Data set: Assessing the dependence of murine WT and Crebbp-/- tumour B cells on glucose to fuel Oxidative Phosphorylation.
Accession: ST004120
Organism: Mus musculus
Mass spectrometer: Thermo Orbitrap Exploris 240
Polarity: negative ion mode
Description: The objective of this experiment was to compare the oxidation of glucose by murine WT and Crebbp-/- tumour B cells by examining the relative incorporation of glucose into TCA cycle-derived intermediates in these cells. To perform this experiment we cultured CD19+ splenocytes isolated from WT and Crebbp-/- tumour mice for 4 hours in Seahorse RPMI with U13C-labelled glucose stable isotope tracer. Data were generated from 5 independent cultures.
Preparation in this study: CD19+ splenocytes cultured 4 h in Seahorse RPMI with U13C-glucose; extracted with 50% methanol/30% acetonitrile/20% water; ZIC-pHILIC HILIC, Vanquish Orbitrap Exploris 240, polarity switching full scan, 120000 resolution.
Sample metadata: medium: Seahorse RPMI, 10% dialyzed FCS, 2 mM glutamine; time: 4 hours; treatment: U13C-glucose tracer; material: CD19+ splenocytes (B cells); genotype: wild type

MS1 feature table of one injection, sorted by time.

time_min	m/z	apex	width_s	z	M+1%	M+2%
22.14	166.051	3.9e4	24	-	-	-
22.27	74.025	8.5e4	8	-	-	-
22.30	80.965	6.3e5	9	-	-	-
22.36	165.058	9.8e4	6	-	-	-
22.36	76.988	3.7e4	12	-	-	-
22.52	80.965	6.3e5	8	-	-	-
22.66	80.965	6.5e5	6	-	-	-
22.66	74.025	8.8e4	12	-	-	-
22.68	106.041	1.5e5	18	-	-	-
22.68	166.057	8.3e4	5	-	-	-
22.68	166.061	3.8e4	11	-	-	-
22.69	165.058	1.0e5	21	-	-	-
22.77	166.051	4.4e4	14	-	-	-
22.80	74.025	7.7e4	5	-	-	-
22.87	80.965	6.7e5	13	-	-	-
22.93	106.041	2.3e5	4	-	-	-
